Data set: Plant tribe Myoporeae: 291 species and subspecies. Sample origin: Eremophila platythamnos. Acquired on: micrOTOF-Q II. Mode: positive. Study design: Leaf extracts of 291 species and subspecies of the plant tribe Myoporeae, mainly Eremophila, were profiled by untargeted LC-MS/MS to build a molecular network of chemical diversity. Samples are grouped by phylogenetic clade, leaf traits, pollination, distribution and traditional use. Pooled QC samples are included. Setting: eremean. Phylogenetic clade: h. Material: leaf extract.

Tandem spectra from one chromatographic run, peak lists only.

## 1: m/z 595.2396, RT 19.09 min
334.0691=100
213.1886=82
207.2222=87

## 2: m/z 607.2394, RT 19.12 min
547.2290=100
312.2634=77
259.1598=86
127.0772=100
119.0790=77

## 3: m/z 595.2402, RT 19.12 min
567.2410=75
544.5961=100
255.2105=81

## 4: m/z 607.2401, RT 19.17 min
605.4442=35
580.2969=52
579.2680=94
548.2237=45
547.3353=50
547.2395=100

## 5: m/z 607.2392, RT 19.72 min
588.4462=52
569.4072=40
548.2471=46
547.2193=100

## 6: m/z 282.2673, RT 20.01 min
135.1158=19
125.0951=18
121.0999=17
114.0907=18
111.1144=26
109.1000=22
107.0846=21
100.0767=22
97.1006=54
97.0638=20
95.0845=51
93.0711=22
86.0585=28
83.0842=84
81.0691=41
71.0833=31
69.0690=100
67.0564=20

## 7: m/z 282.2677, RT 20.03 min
135.1156=19
128.1067=22
121.1015=19
114.0915=27
111.1163=27
111.0791=20
109.0999=20
107.0847=20
100.0763=40
97.1017=73
97.0648=31
95.0852=43
93.0681=25
85.0994=24
83.0843=87
81.0707=26
71.0848=30
69.0692=100

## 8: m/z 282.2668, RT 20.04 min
135.1178=18
125.0938=18
121.1006=26
114.0918=27
111.1167=23
111.0782=19
107.0849=19
100.0763=37
97.1012=78
97.0637=21
95.0854=25
93.0691=27
86.0594=24
83.0848=100
81.0692=35
71.0846=53
69.0694=87
67.0555=22

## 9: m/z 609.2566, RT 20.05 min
592.2307=43
591.2409=100
574.2767=52
533.2982=43
518.2508=45
507.2794=43
282.2767=44

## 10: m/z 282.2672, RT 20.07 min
149.1300=16
135.1163=24
121.0991=20
114.0921=29
111.1161=20
111.0803=22
109.0992=21
100.0761=36
97.1014=52
97.0679=16
95.0848=27
93.0695=16
86.0609=18
83.0848=76
81.0693=17
71.0853=28
69.0689=100
67.0543=15

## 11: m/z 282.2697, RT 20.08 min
135.1142=24
125.0927=15
121.1010=24
114.0896=36
111.1178=27
111.0801=23
109.1004=17
107.0850=27
100.0766=35
97.1020=53
97.0639=36
95.0841=44
93.0674=26
86.0572=30
83.0848=82
81.0703=29
71.0845=24
69.0695=100

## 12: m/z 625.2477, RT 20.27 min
566.2274=47
565.2294=41
538.2497=100
522.2642=37
227.1594=35

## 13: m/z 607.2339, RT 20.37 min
547.2204=100
317.2312=86

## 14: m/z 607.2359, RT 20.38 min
547.2248=100
419.4405=86
355.2453=95
247.2410=100

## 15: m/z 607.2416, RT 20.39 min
607.2488=100
589.4232=2
547.2472=3
240.1145=2

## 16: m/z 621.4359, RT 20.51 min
605.4432=13
604.4429=61
603.4427=100
585.4214=10
302.2159=10
301.2172=45
285.2189=28
283.1946=10
274.2249=11
273.2172=40
257.2277=22
256.2112=10
255.2133=17
201.1635=18
187.1515=11
147.1162=10
145.1010=19
127.1281=8

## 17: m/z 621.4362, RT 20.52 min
604.4499=44
603.4399=100
585.4250=12
557.4294=10
302.2213=10
301.2131=47
286.2229=11
285.2223=46
283.2007=10
273.2211=39
257.2335=19
255.2076=22
201.1577=24
187.1450=14
159.1155=11
145.1021=20
131.0812=12
95.0843=11

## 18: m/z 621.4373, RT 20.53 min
605.4468=10
604.4411=43
603.4358=100
302.2102=9
301.2140=52
285.2201=33
274.2255=11
273.2208=43
267.2055=10
257.2260=26
256.2092=7
255.2081=27
201.1648=13
199.1460=9
187.1461=11
159.1157=9
145.1012=20
109.1005=8

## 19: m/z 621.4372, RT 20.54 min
605.4362=10
604.4394=40
603.4301=100
302.2172=8
301.2110=41
286.2274=11
285.2163=32
274.2221=10
273.2183=43
258.2258=10
257.2244=26
255.2105=31
201.1749=12
187.1463=9
173.1349=9
145.1026=11
131.0850=11
109.1002=10

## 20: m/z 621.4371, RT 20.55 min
604.4417=38
603.4389=100
585.4382=12
302.2210=9
301.2130=35
286.2230=13
285.2220=44
274.2229=14
273.2214=39
257.2257=29
256.2188=11
255.2113=28
201.1591=19
199.1490=11
187.1474=10
145.0991=15
131.0885=10
105.0707=9

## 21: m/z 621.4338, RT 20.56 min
604.4393=42
603.4370=100
585.4378=8
301.2165=28
286.2262=9
285.2203=39
274.2213=15
273.2195=30
257.2264=31
255.2098=28
201.1600=21
199.1489=11
187.1498=11
159.1169=13
145.0996=15
131.0856=9
109.1031=9
105.0699=10

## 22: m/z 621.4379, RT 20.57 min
621.4428=9
604.4332=35
603.4356=100
302.2178=10
301.2172=28
286.2276=10
285.2242=35
274.2201=13
273.2212=28
257.2234=30
255.2108=30
245.1542=9
201.1622=16
187.1447=8
145.0986=11
135.1130=8
131.0822=8
109.0961=12

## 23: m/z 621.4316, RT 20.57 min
605.4141=10
604.4385=41
603.4399=100
585.4224=8
557.4439=9
302.2198=9
301.2115=39
286.2210=9
285.2218=31
283.2108=8
273.2211=30
257.2249=32
256.2100=8
255.2099=21
201.1634=8
187.1483=9
145.1039=11
131.0862=9

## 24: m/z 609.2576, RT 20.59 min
592.2561=78
591.2780=100
559.2274=36
532.4047=38
531.2494=25

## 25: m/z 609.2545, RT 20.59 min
607.2797=24
593.4149=18
592.2683=19
591.3987=19
591.2499=100
559.2418=22
175.1349=17
95.0824=20

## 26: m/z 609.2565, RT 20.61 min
593.2792=15
592.3848=7
592.2663=39
591.3665=19
591.2543=100
560.2358=7
559.2269=15
550.2946=7
532.2604=7
531.2310=9

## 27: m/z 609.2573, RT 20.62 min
593.2576=13
592.4059=5
592.2620=32
591.2587=100
577.2808=5
559.2311=9
549.2451=5
532.2365=7
531.2305=18
521.2836=6

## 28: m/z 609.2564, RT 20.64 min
593.2606=7
592.2612=41
591.2589=100
559.3328=6
559.2292=8
549.2433=7
532.2441=6
531.2967=8
531.2388=13

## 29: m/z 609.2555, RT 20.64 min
593.2532=9
592.2642=39
591.2593=100
577.2349=7
559.2419=8
550.2554=9
549.2408=7
531.2326=18

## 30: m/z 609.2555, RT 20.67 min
593.2527=7
592.2625=36
591.2572=100
559.2312=11
550.2471=6
532.2385=6
531.2344=12
